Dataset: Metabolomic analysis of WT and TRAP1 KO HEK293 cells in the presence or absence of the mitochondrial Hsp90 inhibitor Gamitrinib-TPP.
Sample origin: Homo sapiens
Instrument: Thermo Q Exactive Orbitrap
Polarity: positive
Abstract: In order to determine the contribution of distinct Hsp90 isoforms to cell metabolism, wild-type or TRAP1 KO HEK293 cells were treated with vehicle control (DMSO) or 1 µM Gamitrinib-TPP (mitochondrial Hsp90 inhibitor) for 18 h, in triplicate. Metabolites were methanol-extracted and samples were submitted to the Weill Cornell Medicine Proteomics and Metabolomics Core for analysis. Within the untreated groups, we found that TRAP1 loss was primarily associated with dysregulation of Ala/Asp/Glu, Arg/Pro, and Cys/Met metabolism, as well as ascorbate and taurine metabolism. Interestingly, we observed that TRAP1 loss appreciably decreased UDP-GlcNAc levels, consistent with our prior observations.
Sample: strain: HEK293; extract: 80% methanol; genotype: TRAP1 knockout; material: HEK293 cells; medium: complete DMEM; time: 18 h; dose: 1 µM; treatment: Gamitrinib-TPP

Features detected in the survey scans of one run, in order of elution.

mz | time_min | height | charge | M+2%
789.877 | 13.74 | 1.5e4 | - | -
671.926 | 13.76 | 2.6e4 | - | -
426.991 | 13.78 | 9.0e4 | - | -
448.973 | 13.78 | 2.6e4 | - | -
114.095 | 13.78 | 1.3e4 | - | -
744.083 | 13.83 | 9.4e4 | 1 | -
134.045 | 13.83 | 4.0e4 | - | -
504.831 | 13.83 | 1.9e4 | - | -
299.085 | 13.83 | 1.8e4 | - | -
416.873 | 13.83 | 1.5e4 | - | -
460.839 | 13.85 | 1.9e4 | - | -
766.065 | 13.85 | 1.6e4 | - | -
116.143 | 13.85 | 1.4e4 | - | -
164.057 | 13.87 | 2.1e4 | - | -
406.854 | 13.87 | 1.7e4 | - | -
248.076 | 13.89 | 1.8e5 | 1 | -
177.051 | 13.89 | 7.8e4 | - | -
199.033 | 13.89 | 6.0e4 | - | -
396.861 | 13.89 | 1.8e4 | - | -
221.014 | 13.89 | 1.4e4 | - | -
440.824 | 13.92 | 3.3e4 | - | -
402.840 | 13.92 | 2.4e4 | - | -
520.790 | 13.92 | 1.9e4 | - | -
338.876 | 13.92 | 1.8e4 | - | -
356.887 | 13.92 | 1.3e4 | - | -
424.866 | 13.94 | 1.3e4 | - | -
348.140 | 13.96 | 7.9e4 | - | -
263.087 | 13.96 | 3.0e4 | - | -
166.107 | 13.96 | 3.0e4 | - | -
158.027 | 13.96 | 3.0e4 | - | -
148.097 | 13.96 | 1.8e4 | - | -
540.810 | 13.96 | 1.3e4 | - | -
212.149 | 13.96 | 1.3e4 | - | -
415.955 | 13.98 | 3.3e4 | - | -
246.110 | 13.98 | 2.2e4 | - | -
147.055 | 13.98 | 1.3e4 | - | -
295.996 | 14.00 | 1.8e5 | 1 | 5
453.940 | 14.00 | 1.3e4 | - | -
340.081 | 14.02 | 5.6e4 | - | -
426.007 | 14.02 | 4.8e4 | - | -
317.978 | 14.02 | 2.8e4 | - | -
301.169 | 14.02 | 1.6e4 | - | -
447.989 | 14.02 | 1.3e4 | - | -
309.165 | 14.05 | 1.9e5 | 1 | -
157.080 | 14.05 | 1.8e4 | - | -
106.050 | 14.05 | 1.3e4 | - | -
657.123 | 14.09 | 8.6e4 | 1 | -
307.083 | 14.09 | 4.4e4 | - | -
651.115 | 14.09 | 2.7e4 | - | -
679.105 | 14.09 | 1.9e4 | - | -
755.099 | 14.09 | 1.6e4 | - | -
70.570 | 14.09 | 1.5e4 | - | -
192.050 | 14.09 | 1.5e4 | - | -
205.155 | 14.11 | 6.9e4 | - | -
292.009 | 14.11 | 2.3e4 | - | -
175.119 | 14.13 | 2.6e4 | - | -
509.155 | 14.18 | 3.2e4 | - | -
271.991 | 14.18 | 2.2e4 | - | -
468.874 | 14.18 | 1.7e4 | - | -
114.096 | 14.18 | 1.3e4 | - | -
230.964 | 14.20 | 9.8e4 | - | -
187.000 | 14.20 | 9.2e4 | - | -
328.941 | 14.20 | 5.1e4 | - | -
304.025 | 14.20 | 3.8e4 | - | -
350.923 | 14.20 | 3.1e4 | - | -
366.926 | 14.20 | 2.6e4 | - | -
246.938 | 14.20 | 1.9e4 | - | -
199.949 | 14.20 | 1.4e4 | - | -
208.982 | 14.22 | 6.5e4 | - | -
204.027 | 14.22 | 3.0e4 | - | -
344.944 | 14.22 | 1.4e4 | - | -
286.959 | 14.22 | 1.3e4 | - | -
442.147 | 14.24 | 5.8e4 | - | -
238.038 | 14.24 | 5.6e4 | - | -
323.091 | 14.24 | 4.0e4 | - | -
252.946 | 14.24 | 1.6e4 | - | -
334.035 | 14.24 | 1.5e4 | - | -
388.907 | 14.24 | 1.4e4 | - | -
464.129 | 14.26 | 1.8e4 | - | -
481.106 | 14.26 | 1.4e4 | - | -
297.916 | 14.26 | 1.4e4 | - | -
96.064 | 14.26 | 1.3e4 | - | -
278.881 | 14.31 | 4.6e4 | - | -
467.997 | 14.31 | 2.3e4 | - | -
244.896 | 14.31 | 1.3e4 | - | -
158.045 | 14.33 | 1.3e4 | - | -
259.092 | 14.35 | 4.0e4 | - | -
590.089 | 14.35 | 3.3e4 | - | -
299.085 | 14.35 | 2.8e4 | - | -
604.982 | 14.35 | 1.8e4 | - | -
371.044 | 14.35 | 1.7e4 | - | -
331.944 | 14.35 | 1.3e4 | - | -
145.134 | 14.35 | 1.3e4 | - | -
412.895 | 14.35 | 1.2e4 | - | -
447.039 | 14.37 | 1.1e5 | 1 | -
631.170 | 14.37 | 1.0e5 | 1 | -
349.062 | 14.37 | 7.6e4 | 1 | -
408.161 | 14.37 | 4.2e4 | - | -
350.156 | 14.37 | 2.9e4 | - | -
456.858 | 14.37 | 1.7e4 | - | -
124.938 | 14.37 | 1.5e4 | - | -
284.889 | 14.40 | 2.6e4 | - | -
188.176 | 14.42 | 2.6e4 | - | -
287.087 | 14.42 | 2.5e4 | - | -
469.021 | 14.42 | 2.4e4 | - | -
298.903 | 14.42 | 1.9e4 | - | -
366.881 | 14.42 | 1.9e4 | - | -
538.167 | 14.42 | 1.6e4 | - | -
404.865 | 14.44 | 3.7e4 | - | -
586.780 | 14.44 | 1.7e4 | - | -
360.859 | 14.44 | 1.4e4 | - | -
259.961 | 14.44 | 1.4e4 | - | -
398.840 | 14.44 | 1.3e4 | - | -
300.892 | 14.46 | 1.2e5 | - | -
484.832 | 14.46 | 3.1e4 | - | -
369.250 | 14.48 | 8.0e4 | 1 | -
326.888 | 14.48 | 3.2e4 | - | -
420.851 | 14.48 | 2.9e4 | - | -
316.866 | 14.48 | 2.8e4 | - | -
506.814 | 14.48 | 2.2e4 | - | -
322.909 | 14.48 | 1.8e4 | - | -
298.187 | 14.48 | 1.6e4 | - | -
540.810 | 14.48 | 1.4e4 | - | -
285.069 | 14.50 | 1.3e5 | 1 | -
340.884 | 14.50 | 5.6e4 | - | -
322.874 | 14.50 | 4.1e4 | - | -
382.866 | 14.50 | 3.9e4 | - | -
775.212 | 14.50 | 3.8e4 | - | -
182.081 | 14.50 | 3.5e4 | - | -
405.028 | 14.50 | 2.0e4 | - | -
454.870 | 14.50 | 1.9e4 | - | -
193.002 | 14.53 | 2.9e4 | - | -
341.918 | 14.53 | 2.5e4 | - | -
307.051 | 14.53 | 1.4e4 | - | -
245.077 | 14.55 | 1.6e5 | 1 | -
185.128 | 14.55 | 2.4e4 | - | -
355.019 | 14.55 | 1.9e4 | - | -
155.107 | 14.57 | 1.3e4 | - | -
271.054 | 14.61 | 9.5e4 | - | -
420.840 | 14.61 | 3.3e4 | - | -
382.883 | 14.61 | 2.7e4 | - | -
278.871 | 14.61 | 2.2e4 | - | -
382.856 | 14.61 | 1.7e4 | - | -
398.858 | 14.64 | 3.1e4 | - | -
205.947 | 14.64 | 2.2e4 | - | -
256.928 | 14.64 | 1.6e4 | - | -
356.887 | 14.64 | 1.6e4 | - | -
164.921 | 14.66 | 1.4e5 | - | -
278.910 | 14.66 | 4.5e4 | - | -
180.894 | 14.66 | 3.4e4 | - | -
357.249 | 14.66 | 2.9e4 | - | -
199.939 | 14.66 | 2.7e4 | - | -
284.879 | 14.66 | 2.7e4 | - | -
340.875 | 14.66 | 2.4e4 | - | -
500.806 | 14.66 | 1.6e4 | - | -
396.872 | 14.66 | 1.3e4 | - | -
198.943 | 14.68 | 2.7e4 | - | -
240.916 | 14.68 | 2.5e4 | - | -
332.903 | 14.68 | 1.8e4 | - | -
176.962 | 14.68 | 1.5e4 | - | -
391.002 | 14.68 | 1.5e4 | - | -
168.990 | 14.68 | 1.5e4 | - | -
264.884 | 14.68 | 1.5e4 | - | -
133.028 | 14.68 | 1.2e4 | - | -
262.897 | 14.70 | 1.2e5 | - | -
158.913 | 14.70 | 7.1e4 | - | -
318.893 | 14.70 | 6.5e4 | - | -
212.954 | 14.70 | 4.9e4 | - | -
278.862 | 14.70 | 4.7e4 | - | -
257.932 | 14.70 | 4.5e4 | - | -
224.992 | 14.70 | 3.6e4 | - | -
190.972 | 14.70 | 3.1e4 | - | -
438.842 | 14.70 | 1.6e4 | - | -
252.977 | 14.70 | 1.6e4 | - | -
382.836 | 14.70 | 1.5e4 | - | -
262.888 | 14.72 | 1.7e5 | - | -
466.014 | 14.72 | 3.6e4 | - | -
137.983 | 14.72 | 3.1e4 | - | -
304.906 | 14.72 | 2.3e4 | - | -
310.921 | 14.72 | 2.0e4 | - | -
382.846 | 14.72 | 1.5e4 | - | -
284.870 | 14.75 | 1.7e4 | - | -
152.057 | 14.75 | 1.3e4 | - | -
299.014 | 14.77 | 4.0e4 | - | -
444.032 | 14.79 | 1.6e5 | 1 | -
259.021 | 14.79 | 5.0e4 | - | -
228.123 | 14.79 | 1.7e4 | - | -
250.038 | 14.79 | 1.4e4 | - | -
231.124 | 14.79 | 1.3e4 | - | -
646.891 | 14.79 | 1.3e4 | - | -
380.112 | 14.81 | 5.3e4 | - | -
522.932 | 14.81 | 3.7e4 | - | -
648.890 | 14.81 | 3.5e4 | - | -
248.076 | 14.81 | 3.4e4 | - | -
451.149 | 14.81 | 3.3e4 | - | -
244.191 | 14.81 | 2.9e4 | - | -
561.969 | 14.81 | 2.8e4 | - | -
264.054 | 14.81 | 2.7e4 | - | -
626.903 | 14.81 | 2.7e4 | - | -
606.085 | 14.81 | 2.6e4 | - | -
